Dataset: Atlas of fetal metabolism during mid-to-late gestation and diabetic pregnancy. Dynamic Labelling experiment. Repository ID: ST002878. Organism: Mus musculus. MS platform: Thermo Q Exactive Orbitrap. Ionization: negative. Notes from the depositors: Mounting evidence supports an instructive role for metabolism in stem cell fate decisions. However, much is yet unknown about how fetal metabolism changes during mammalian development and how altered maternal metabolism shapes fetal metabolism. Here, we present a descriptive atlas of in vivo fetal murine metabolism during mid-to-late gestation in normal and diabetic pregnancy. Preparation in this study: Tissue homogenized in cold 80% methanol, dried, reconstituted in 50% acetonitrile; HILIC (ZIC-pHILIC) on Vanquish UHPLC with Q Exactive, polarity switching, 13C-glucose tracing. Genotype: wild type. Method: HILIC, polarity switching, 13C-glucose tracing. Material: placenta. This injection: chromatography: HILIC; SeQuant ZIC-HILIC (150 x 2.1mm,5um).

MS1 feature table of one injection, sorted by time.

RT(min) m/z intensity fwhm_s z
2.52 156.943 1.4e4 106 -
2.52 391.034 1.4e4 102 -
2.52 417.118 1.3e4 45 -
2.52 130.050 1.0e4 26 -
2.58 320.895 3.6e4 129 -
2.58 217.017 3.2e4 16 -
2.58 291.199 3.0e4 252 -
2.58 279.906 2.2e4 139 -
2.58 275.103 1.9e4 35 -
2.58 134.972 1.8e4 109 -
2.58 187.053 1.7e4 25 -
2.58 266.151 1.7e4 126 -
2.58 411.088 1.5e4 51 -
2.58 116.070 1.3e4 35 -
2.58 262.144 1.3e4 102 -
2.58 342.134 1.2e4 35 -
2.58 96.983 1.1e4 35 -
2.58 94.028 1.0e4 13 -
2.58 366.034 1.0e4 23 -
2.63 241.082 1.4e5 25 1
2.63 280.902 6.8e4 145 -
2.63 121.033 2.5e4 19 -
2.63 105.044 2.1e4 103 -
2.63 105.935 2.0e4 16 -
2.63 169.060 1.9e4 32 -
2.63 148.050 1.6e4 115 -
2.63 411.187 1.6e4 13 -
2.63 297.152 1.5e4 86 -
2.63 108.044 1.3e4 87 -
2.63 227.164 1.2e4 42 -
2.63 219.113 1.1e4 16 -
2.63 196.097 1.1e4 35 -
2.69 117.054 1.9e5 29 -
2.69 123.901 1.3e5 22 -
2.69 114.935 1.0e5 16 -
2.69 130.930 4.9e4 16 -
2.69 125.899 4.9e4 22 -
2.69 116.933 4.7e4 19 -
2.69 132.866 3.6e4 64 -
2.69 132.928 2.2e4 13 -
2.69 134.864 2.1e4 70 -
2.69 127.896 2.0e4 19 -
2.69 128.070 1.9e4 112 -
2.74 176.037 1.2e5 32 -
2.74 277.059 6.8e4 26 -
2.74 237.091 5.5e4 42 -
2.74 203.048 3.4e4 38 -
2.74 305.215 1.8e4 106 -
2.74 221.092 1.7e4 45 -
2.74 235.133 1.3e4 102 -
2.74 409.978 1.2e4 80 -
2.74 94.982 9.5e3 80 -
2.79 240.000 6.6e4 19 -
2.79 204.980 5.1e4 13 -
2.79 197.022 2.5e4 26 -
2.79 188.070 2.5e4 22 -
2.79 279.056 2.3e4 22 -
2.79 164.982 2.0e4 45 -
2.79 402.886 1.2e4 90 -
2.79 299.912 1.2e4 112 -
2.79 264.942 1.0e4 22 -
2.79 324.909 1.0e4 19 -
2.84 188.001 1.1e5 13 -
2.84 220.935 7.2e4 145 -
2.84 151.050 6.5e4 19 -
2.84 265.119 5.9e4 45 -
2.84 210.007 5.1e4 19 -
2.84 172.060 2.2e4 77 -
2.84 212.022 1.9e4 19 -
2.84 186.076 1.7e4 77 -
2.84 160.042 1.1e4 16 -
2.90 202.050 8.6e4 19 -
2.90 144.065 8.1e4 35 -
2.90 263.058 4.0e4 32 -
2.90 126.055 3.2e4 42 -
2.90 295.081 2.3e4 32 -
2.90 227.103 2.1e4 38 -
2.90 96.959 1.7e4 112 -
2.90 279.134 1.2e4 13 -
2.90 200.173 1.0e4 29 -
2.90 110.071 1.0e4 38 -
2.95 251.103 5.3e4 29 -
2.95 113.034 3.6e4 19 -
2.95 209.005 2.3e4 38 -
2.95 174.076 1.9e4 87 -
2.95 192.032 1.9e4 16 -
2.95 301.129 1.5e4 19 -
2.95 214.070 1.1e4 41 -
3.00 228.050 1.1e5 19 1
3.00 177.021 8.0e4 16 -
3.00 169.016 6.2e4 16 -
3.00 135.028 2.8e4 13 -
3.00 147.065 2.3e4 23 -
3.00 227.056 2.2e4 51 -
3.00 288.908 2.0e4 45 -
3.00 226.009 1.8e4 42 -
3.00 202.017 1.8e4 22 -
3.00 233.923 1.6e4 83 -
3.00 338.894 1.4e4 90 -
3.00 209.933 1.2e4 32 -
3.00 229.118 1.1e4 26 -
3.00 154.958 9.2e3 35 -
3.06 83.024 1.9e5 16 -
3.06 208.933 1.3e5 48 -
3.06 138.055 1.3e5 26 -
3.06 232.924 1.1e5 90 -
3.06 469.099 6.1e4 51 1
3.06 210.930 5.7e4 45 -
3.06 164.985 4.8e4 13 -
3.06 232.118 2.0e4 29 -
3.06 304.097 1.6e4 22 -
3.06 468.102 1.6e4 42 -
3.06 231.076 1.5e4 19 -
3.06 277.118 1.4e4 35 -
3.06 292.891 1.1e4 45 -
3.11 227.066 1.6e5 19 1
3.11 187.108 1.5e5 32 1
3.11 133.990 7.8e4 19 -
3.11 128.016 6.4e4 19 -
3.11 203.001 6.1e4 13 -
3.11 278.114 5.9e4 29 -
3.11 158.027 4.0e4 22 -
3.11 134.893 2.4e4 45 -
3.11 210.043 2.3e4 16 -
3.11 125.899 2.3e4 51 -
3.11 158.117 2.3e4 29 -
3.11 316.879 2.2e4 48 -
3.11 284.088 1.9e4 19 -
3.11 409.017 1.4e4 13 -
3.11 397.172 1.4e4 13 -
3.11 190.050 1.2e4 16 -
3.11 110.035 1.2e4 32 -
3.11 153.054 9.7e3 29 -
3.17 246.056 1.7e5 48 1
3.17 276.931 9.0e4 152 -
3.17 184.060 4.1e4 29 -
3.17 201.087 3.2e4 29 -
3.17 267.146 2.5e4 29 -
3.17 103.998 2.1e4 115 -
3.17 219.080 1.7e4 26 -
3.17 141.002 1.5e4 83 -
3.17 249.049 1.5e4 13 -
3.17 169.832 1.2e4 16 -
3.17 234.921 1.1e4 42 -
3.17 256.912 1.0e4 16 -
3.17 250.947 1.0e4 29 -
3.17 168.065 9.8e3 19 -
3.22 196.064 8.4e4 51 -
3.22 224.012 5.3e4 48 -
3.22 286.911 4.0e4 45 -
3.22 158.044 2.8e4 42 -
3.22 255.088 2.7e4 29 -
3.22 238.086 2.2e4 16 -
3.22 243.134 2.1e4 61 -
3.22 248.113 1.6e4 26 -
3.22 96.968 1.6e4 58 -
3.22 272.124 9.9e3 16 -
3.27 252.087 6.1e4 29 -
3.27 136.990 6.0e4 48 -
3.27 258.145 5.4e4 35 -
3.27 149.046 4.6e4 22 -
3.27 312.907 2.6e4 45 -
3.27 222.076 2.4e4 23 -
3.27 417.179 2.4e4 51 -
3.27 310.115 1.7e4 13 -
3.27 328.167 1.6e4 42 -
3.32 261.043 2.0e5 23 1
3.32 423.089 7.8e4 16 -
3.32 325.106 5.9e4 26 -
3.32 186.040 1.6e4 16 -
3.32 114.055 1.5e4 61 -
3.32 330.918 1.4e4 35 -
3.32 314.904 1.3e4 29 -
3.32 342.134 1.1e4 29 -
3.32 484.878 1.1e4 35 -
3.32 150.000 1.0e4 26 -
3.38 154.997 5.2e4 16 -
3.38 179.034 3.6e4 19 -
3.38 223.075 2.8e4 26 -
3.38 292.130 2.1e4 42 -
3.38 251.078 1.7e4 13 -
3.38 224.066 1.2e4 23 -
3.38 314.135 1.2e4 16 -
3.43 160.060 1.6e5 26 -
3.43 136.006 3.9e4 16 -
3.43 163.017 2.9e4 16 -
3.43 302.065 2.7e4 16 -
3.43 275.934 2.4e4 145 -
3.43 225.087 2.3e4 48 -
3.43 221.092 1.6e4 16 -
3.43 208.985 1.3e4 29 -
3.43 96.983 1.2e4 64 -
3.43 447.963 9.8e3 35 -
3.49 200.001 1.4e5 16 -
3.49 208.027 9.6e4 19 -
3.49 143.045 5.1e4 23 -
3.49 195.032 4.1e4 16 -
3.49 259.920 4.1e4 158 -
3.49 214.035 3.8e4 16 -
3.49 111.055 3.5e4 23 -
